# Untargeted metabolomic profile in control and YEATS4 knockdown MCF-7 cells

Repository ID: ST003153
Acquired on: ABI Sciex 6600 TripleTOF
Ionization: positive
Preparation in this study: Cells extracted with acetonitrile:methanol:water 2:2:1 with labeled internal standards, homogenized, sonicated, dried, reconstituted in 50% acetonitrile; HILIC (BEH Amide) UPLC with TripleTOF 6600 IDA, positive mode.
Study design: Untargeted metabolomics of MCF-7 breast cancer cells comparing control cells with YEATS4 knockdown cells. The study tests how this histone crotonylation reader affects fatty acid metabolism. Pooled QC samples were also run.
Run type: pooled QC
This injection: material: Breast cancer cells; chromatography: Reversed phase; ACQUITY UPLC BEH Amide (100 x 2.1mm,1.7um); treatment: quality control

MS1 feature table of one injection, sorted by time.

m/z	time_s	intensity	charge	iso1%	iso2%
361.180	244	8.5e3	1	20	-
453.155	244	4.9e3	-	-	-
527.192	244	4.7e3	1	27	-
385.678	244	3.3e3	2	41	-
237.114	244	3.0e3	-	-	-
426.047	244	2.7e3	1	28	22
488.210	244	2.1e3	2	35	-
137.049	244	2.1e3	-	-	-
195.104	244	1.9e3	-	-	-
161.059	244	1.9e3	-	-	-
461.678	244	1.8e3	-	-	-
530.228	244	1.6e3	1	31	-
567.213	244	1.6e3	-	-	-
399.127	244	7.9e3	1	19	-
382.080	244	6.3e3	-	-	-
130.102	244	4.9e3	-	-	-
423.178	244	2.9e3	1	20	-
383.148	244	2.2e3	-	-	-
271.143	244	1.9e3	-	-	-
112.090	245	1.8e3	-	-	-
297.165	245	1.7e3	-	-	-
357.123	246	3.6e3	-	-	-
312.072	246	2.3e3	1	23	-
363.177	246	1.9e3	-	-	-
286.043	247	2.6e3	-	-	-
139.102	247	2.4e3	-	-	-
180.105	247	1.6e3	-	-	-
104.060	248	2.0e3	-	-	-
72.082	248	1.7e3	-	-	-
219.142	249	6.1e3	-	-	-
136.066	249	4.0e3	-	-	-
70.067	249	2.5e3	-	-	-
253.138	250	5.4e3	1	11	-
275.120	250	3.9e3	-	-	-
246.104	250	2.6e3	-	-	-
245.069	250	2.3e3	-	-	-
264.064	250	9.1e3	-	-	-
229.163	250	4.8e3	-	-	-
286.046	250	3.3e3	-	-	-
495.257	250	2.1e3	-	-	-
307.134	251	7.0e3	-	-	-
204.040	251	6.0e3	-	-	-
240.996	251	3.8e3	1	20	-
317.114	251	3.7e3	-	-	-
214.961	251	2.5e3	-	-	-
351.100	251	2.1e3	-	-	-
180.984	251	2.0e3	-	-	-
362.037	251	1.9e3	-	-	-
245.190	253	5.8e3	-	-	-
319.165	253	1.4e4	-	-	-
207.214	253	7.1e3	-	-	-
60.082	253	3.9e3	-	-	-
385.677	253	3.6e3	2	40	-
770.352	253	2.3e3	1	37	-
466.240	253	2.2e3	1	45	-
488.212	253	1.7e3	-	-	-
69.072	254	1.3e4	1	8	-
235.605	254	1.1e4	-	-	-
361.178	254	9.5e3	1	22	-
416.277	254	8.4e3	1	26	18
432.253	254	8.2e3	1	19	-
323.138	254	8.2e3	-	-	-
320.130	254	6.9e3	2	21	-
285.177	254	6.8e3	1	28	-
342.183	254	5.7e3	-	-	-
345.200	254	4.5e3	-	-	-
301.657	254	4.4e3	-	-	-
293.166	254	3.9e3	2	52	-
305.148	254	2.9e3	-	-	-
454.230	254	2.7e3	-	-	-
514.247	254	2.6e3	1	38	-
377.691	254	2.6e3	2	51	-
215.102	254	2.2e3	-	-	-
585.325	254	2.2e3	1	60	-
623.290	254	2.2e3	-	-	-
359.199	254	2.2e3	-	-	-
374.153	254	2.2e3	-	-	-
601.304	254	2.1e3	1	30	-
346.202	254	2.1e3	-	-	-
451.231	254	1.6e3	-	-	-
103.798	255	5.4e3	-	-	-
389.172	255	1.0e4	1	21	-
257.157	255	7.2e3	-	-	-
558.223	255	5.8e3	-	-	-
216.061	255	4.3e3	-	-	-
247.210	255	3.5e3	1	24	-
229.163	255	3.4e3	-	-	-
244.611	255	3.3e3	-	-	-
364.139	255	2.9e3	-	-	-
542.244	255	2.8e3	-	-	-
287.139	255	2.6e3	-	-	-
318.146	255	2.4e3	-	-	-
279.616	255	2.3e3	-	-	-
346.064	255	2.0e3	-	-	-
90.058	255	1.9e3	-	-	-
234.070	255	1.8e3	-	-	-
184.102	256	9.9e3	-	-	-
477.193	256	7.7e3	1	27	-
373.197	256	4.6e3	-	-	-
156.045	256	3.5e3	-	-	-
497.244	256	3.4e3	-	-	-
411.157	256	2.9e3	-	-	-
299.102	256	2.7e3	-	-	-
646.245	256	2.7e3	1	35	-
423.161	256	2.4e3	-	-	-
592.213	256	1.8e3	1	55	-
276.086	256	1.7e3	-	-	-
148.118	257	3.1e3	-	-	-
159.001	257	4.7e3	-	-	-
383.148	257	2.2e3	1	29	-
324.065	257	1.6e3	-	-	-
252.061	258	1.0e4	1	13	-
270.213	258	4.1e3	-	-	-
346.059	258	1.8e3	-	-	-
402.671	258	1.6e3	-	-	-
328.050	258	1.1e4	1	16	-
167.095	258	4.5e3	1	14	-
433.112	258	2.2e3	-	-	-
239.111	258	1.9e3	-	-	-
417.135	258	1.8e3	-	-	-
313.075	258	1.7e3	-	-	-
178.092	258	1.7e3	-	-	-
264.064	259	8.4e3	-	-	-
287.102	259	3.5e3	-	-	-
368.290	259	3.0e3	-	-	-
331.131	259	2.9e3	-	-	-
369.125	259	2.0e3	-	-	-
236.084	259	1.9e3	-	-	-
338.980	259	1.9e3	-	-	-
216.098	259	1.6e3	-	-	-
315.186	260	1.3e4	-	-	-
316.119	260	1.3e4	1	28	-
202.051	260	2.6e3	-	-	-
125.029	260	2.2e3	-	-	-
85.031	260	1.5e4	-	-	-
240.129	260	1.2e4	-	-	-
217.485	260	9.2e3	-	-	-
144.106	260	7.7e3	-	-	-
300.141	260	3.9e3	-	-	-
401.104	260	3.5e3	-	-	-
418.087	260	2.4e3	-	-	-
398.123	260	2.0e3	-	-	-
405.151	260	2.0e3	-	-	-
353.098	261	1.2e4	1	22	-
232.057	261	1.0e4	1	27	-
488.161	261	3.6e3	-	-	-
99.981	261	3.0e3	-	-	-
489.163	261	3.0e3	-	-	-
375.078	261	2.7e3	-	-	-
330.029	261	2.3e3	-	-	-
655.177	261	2.1e3	-	-	-
260.967	261	1.9e3	-	-	-
102.057	262	8.1e3	-	-	-
524.077	262	7.6e3	-	-	-
506.116	262	6.5e3	-	-	-
359.052	262	5.9e3	-	-	-
270.018	262	5.6e3	-	-	-
201.167	262	5.0e3	-	-	-
303.135	262	4.8e3	-	-	-
206.024	262	3.1e3	-	-	-
419.061	262	2.9e3	-	-	-
347.066	262	2.8e3	-	-	-
343.076	262	2.7e3	-	-	-
61.012	262	2.7e3	-	-	-
508.107	262	2.5e3	-	-	-
452.190	262	2.4e3	-	-	-
502.154	262	2.3e3	-	-	-
522.149	262	2.2e3	1	42	-
468.170	262	1.9e3	-	-	-
758.602	262	1.6e3	1	49	-
434.234	262	1.6e3	-	-	-
684.232	262	1.6e3	1	56	59
229.040	262	9.5e3	-	-	-
346.008	262	8.9e3	-	-	-
253.561	262	4.6e3	-	-	-
279.170	262	4.4e3	1	26	-
417.086	262	4.3e3	-	-	-
435.038	262	4.0e3	-	-	-
141.044	262	2.6e3	-	-	-
261.577	262	2.2e3	-	-	-
540.108	262	2.1e3	-	-	-
303.997	262	2.1e3	-	-	-
298.002	262	1.6e3	-	-	-
355.080	262	1.6e3	-	-	-
610.205	262	1.6e3	-	-	-
244.089	263	7.5e3	-	-	-
148.047	263	4.6e3	-	-	-
244.584	263	3.5e3	-	-	-
322.067	263	1.6e3	-	-	-
260.063	264	1.8e3	-	-	-
274.151	264	2.7e3	-	-	-
335.140	265	6.4e3	-	-	-
189.130	265	4.9e3	-	-	-
282.129	265	2.9e3	1	33	-
323.138	265	2.7e3	-	-	-
235.605	265	2.0e3	-	-	-
159.002	266	6.4e3	-	-	-
122.085	266	3.2e3	-	-	-
236.083	266	1.6e3	-	-	-
330.073	266	1.5e4	1	16	-
362.037	266	1.9e3	-	-	-
274.985	266	1.7e3	-	-	-
146.086	267	4.8e3	-	-	-
87.102	267	4.7e3	-	-	-
246.143	267	4.0e3	-	-	-
486.046	267	1.6e3	1	22	-
71.954	268	1.4e4	-	-	-
328.051	268	1.2e4	-	-	-
124.028	268	1.2e4	-	-	-
240.996	268	8.3e3	1	18	15
157.022	268	5.9e3	-	-	-
214.961	268	4.8e3	-	-	-
412.188	268	3.9e3	-	-	-
312.072	268	3.5e3	1	30	18
286.039	268	3.4e3	-	-	-
414.970	268	3.4e3	-	-	-
338.981	268	3.3e3	1	13	-
162.081	268	2.7e3	-	-	-
336.122	268	2.0e3	-	-	-
410.057	268	2.0e3	-	-	-
135.124	268	1.9e3	-	-	-
139.054	269	6.8e3	-	-	-
83.000	269	3.4e3	-	-	-
220.126	269	2.3e3	-	-	-
198.983	269	1.6e3	-	-	-
180.082	269	6.3e3	1	9	-
138.070	269	5.4e3	-	-	-
260.170	269	3.3e3	1	14	-
180.984	269	2.9e3	-	-	-
72.083	270	2.2e3	-	-	-
228.077	270	2.1e3	-	-	-
242.158	270	1.6e3	-	-	-
274.176	270	1.5e3	-	-	-
215.146	271	1.2e4	-	-	-
269.123	272	1.6e3	-	-	-
713.364	273	5.0e3	-	-	-
136.066	273	4.2e3	-	-	-
547.309	273	2.9e3	1	34	-
268.114	273	1.9e3	-	-	-
155.087	273	1.6e3	-	-	-
141.070	273	5.7e3	-	-	-
123.059	273	5.5e3	-	-	-
295.075	273	4.3e3	-	-	-
183.050	273	3.5e3	-	-	-
536.293	273	2.5e3	1	34	-
569.290	273	2.5e3	-	-	-
321.971	274	2.7e3	-	-	-
286.187	274	2.3e3	-	-	-
451.961	274	1.8e3	-	-	-
237.096	274	1.7e3	-	-	-
205.003	275	9.6e3	-	-	-
789.075	275	6.8e3	1	32	35
914.097	275	5.2e3	1	30	40
332.530	275	4.9e3	-	-	-
583.069	275	3.6e3	1	47	-
593.559	275	2.6e3	-	-	-
666.047	275	1.7e3	-	-	-
1018.196	276	1.6e4	1	29	37
1143.212	276	1.4e4	1	42	-
523.068	276	1.2e4	1	18	24
582.569	276	1.1e4	1	51	14
270.020	276	1.1e4	-	-	-
396.039	276	1.1e4	-	-	-
398.046	276	9.3e3	-	-	-
878.143	276	8.4e3	1	24	-
645.081	276	7.7e3	1	55	-
387.051	276	7.3e3	-	-	-
518.113	276	6.6e3	-	-	-
143.053	276	6.6e3	-	-	-
520.061	276	6.0e3	-	-	-
707.592	276	5.5e3	2	46	-
770.101	276	4.8e3	-	-	-
1023.149	276	4.7e3	1	28	38
1001.168	276	4.5e3	-	-	-
895.122	276	4.2e3	-	-	-
388.051	276	4.0e3	-	-	-
832.608	276	4.0e3	-	-	-
896.123	276	4.0e3	-	-	-
507.165	276	3.9e3	1	24	-
257.126	276	3.9e3	-	-	-
771.099	276	3.8e3	-	-	-
833.610	276	3.6e3	-	-	-
957.634	276	3.5e3	-	-	-
458.552	276	3.3e3	-	-	-
648.081	276	3.3e3	1	37	51
645.581	276	2.8e3	-	-	-
1021.638	276	2.6e3	-	-	-
222.018	276	2.5e3	-	-	-
125.646	276	2.4e3	-	-	-
399.039	276	2.3e3	-	-	-
632.185	276	2.1e3	-	-	-
458.049	276	2.1e3	-	-	-
726.567	276	1.9e3	1	67	-
575.580	276	1.8e3	-	-	-
898.122	276	1.8e3	-	-	-
771.603	276	1.7e3	-	-	-
539.036	276	6.9e3	-	-	-
433.266	276	4.1e3	-	-	-
189.024	276	4.0e3	1	19	-
447.256	276	3.2e3	1	29	-
601.546	276	1.7e3	-	-	-
269.170	277	1.1e4	-	-	-
557.147	277	1.0e4	-	-	-
188.182	277	1.7e3	-	-	-
576.986	277	1.5e3	-	-	-
401.119	278	1.5e4	-	-	-
121.068	278	1.2e4	-	-	-
753.408	278	6.1e3	1	38	-
77.040	278	5.3e3	-	-	-
470.077	278	4.4e3	-	-	-
264.081	278	4.2e3	-	-	-
156.082	278	3.7e3	-	-	-
107.052	278	3.7e3	-	-	-
109.068	278	3.4e3	-	-	-
561.349	278	2.9e3	-	-	-
526.139	278	2.5e3	-	-	-
243.133	278	2.5e3	-	-	-
112.090	278	2.4e3	-	-	-
435.997	278	1.6e3	-	-	-
244.117	278	1.5e3	-	-	-
337.120	278	1.6e4	1	16	-
261.144	278	7.1e3	-	-	-
583.330	278	4.3e3	1	27	-
175.124	278	3.2e3	-	-	-
288.108	278	2.7e3	-	-	-
327.119	278	2.3e3	-	-	-
287.126	278	2.3e3	-	-	-
110.074	278	2.2e3	-	-	-
117.060	278	1.7e3	-	-	-
475.031	278	1.7e3	-	-	-
361.153	278	1.5e3	-	-	-
273.123	279	1.2e4	-	-	-
216.062	279	1.2e4	-	-	-
209.027	279	1.1e4	-	-	-
406.074	279	9.7e3	-	-	-
246.154	279	9.0e3	1	13	-
342.076	279	6.4e3	-	-	-
200.084	279	3.7e3	-	-	-
530.165	279	3.4e3	-	-	-
224.992	279	2.0e3	-	-	-
359.137	279	1.9e3	-	-	-
84.047	280	1.6e4	-	-	-
414.135	280	1.4e4	1	16	-
297.052	280	1.2e4	1	17	-
452.084	280	6.6e3	-	-	-
478.134	280	6.0e3	-	-	-
516.079	280	6.0e3	-	-	-
168.002	280	4.3e3	-	-	-
299.104	280	4.0e3	1	30	-
423.237	280	3.8e3	1	18	-
212.047	280	3.6e3	-	-	-
293.023	280	3.6e3	-	-	-
366.177	280	3.2e3	-	-	-
628.298	280	3.0e3	-	-	-
363.104	280	1.8e3	1	19	-
440.120	280	1.7e3	-	-	-
344.194	280	1.6e3	-	-	-
401.256	281	1.5e4	1	19	-
202.078	281	7.9e3	-	-	-
201.094	281	4.3e3	-	-	-
383.204	281	2.1e3	1	30	-
645.311	281	2.0e3	1	35	-
555.277	281	1.8e3	-	-	-
246.038	281	1.7e3	-	-	-
534.091	281	1.6e3	-	-	-
173.097	281	1.6e3	-	-	-
303.098	281	1.2e4	-	-	-
276.191	281	8.1e3	-	-	-
106.053	281	4.9e3	-	-	-
539.300	281	4.5e3	1	29	-
250.089	281	4.4e3	-	-	-
156.038	281	3.4e3	-	-	-
311.034	281	2.3e3	-	-	-
517.319	281	1.7e3	-	-	-
180.108	282	6.2e3	-	-	-
197.066	282	4.8e3	-	-	-
121.087	282	3.1e3	-	-	-
152.075	282	2.3e3	-	-	-
166.092	283	1.3e4	1	13	-
245.158	283	7.3e3	-	-	-
287.138	283	3.7e3	-	-	-
238.045	283	3.0e3	-	-	-
357.226	283	2.2e3	-	-	-
351.136	283	1.8e3	-	-	-
256.974	284	6.2e3	-	-	-
248.035	284	1.8e3	-	-	-
314.034	285	3.7e3	-	-	-
220.036	285	3.0e3	-	-	-
272.022	285	2.9e3	-	-	-
252.061	285	2.2e3	-	-	-
359.101	285	1.6e3	-	-	-
444.288	286	1.0e4	-	-	-
226.112	286	5.0e3	-	-	-
279.170	286	3.4e3	-	-	-
347.206	286	3.2e3	1	29	-
329.019	286	2.3e3	-	-	-
217.115	286	2.2e3	-	-	-
211.083	286	1.6e3	-	-	-
549.304	286	1.6e3	-	-	-
102.935	286	1.6e3	-	-	-
